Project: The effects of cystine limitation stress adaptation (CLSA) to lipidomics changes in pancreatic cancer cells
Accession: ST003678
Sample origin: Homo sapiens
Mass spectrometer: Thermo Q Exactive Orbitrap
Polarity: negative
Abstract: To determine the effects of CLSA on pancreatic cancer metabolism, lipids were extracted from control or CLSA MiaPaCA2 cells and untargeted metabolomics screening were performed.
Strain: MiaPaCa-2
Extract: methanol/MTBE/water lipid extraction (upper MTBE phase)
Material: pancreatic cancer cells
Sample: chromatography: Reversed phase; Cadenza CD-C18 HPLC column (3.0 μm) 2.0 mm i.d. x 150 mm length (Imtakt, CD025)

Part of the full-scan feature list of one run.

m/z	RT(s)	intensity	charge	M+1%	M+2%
379.1615	152	1.4e5	-	-	-
461.2396	152	1.3e5	-	-	-
401.1822	152	1.3e5	-	-	-
481.2292	152	1.2e5	-	-	-
577.2876	152	1.1e5	-	-	-
325.2387	152	1.1e5	-	-	-
591.2665	152	9.9e4	-	-	-
561.2929	152	9.5e4	-	-	-
393.1774	152	9.5e4	-	-	-
337.0297	152	9.4e4	-	-	-
459.2239	152	9.1e4	-	-	-
503.2501	152	8.5e4	-	-	-
323.1353	152	8.4e4	-	-	-
420.1966	152	7.4e4	-	-	-
313.2024	152	7.3e4	-	-	-
575.2723	152	4.9e4	-	-	-
593.2818	152	4.8e4	-	-	-
321.1476	154	2.1e5	-	-	-
537.2551	154	1.6e5	-	-	-
462.2844	154	1.4e5	-	-	-
521.2604	154	1.4e5	-	-	-
527.2077	154	1.2e5	-	-	-
465.2346	154	1.2e5	-	-	-
465.1985	154	1.0e5	-	-	-
249.0981	154	9.9e4	-	-	-
505.2291	154	9.8e4	-	-	-
517.2290	154	9.4e4	-	-	-
339.1503	154	8.9e4	-	-	-
263.0772	154	7.7e4	-	-	-
313.0787	154	7.3e4	-	-	-
403.1240	154	5.1e4	-	-	-
145.0545	154	5.0e4	-	-	-
363.1302	154	4.7e4	-	-	-
373.1508	156	1.5e5	-	-	-
253.1083	156	1.3e5	-	-	-
459.1873	156	1.2e5	-	-	-
377.1822	156	1.1e5	-	-	-
474.8798	156	1.1e5	-	-	-
301.0931	156	1.1e5	-	-	-
563.2724	156	9.7e4	-	-	-
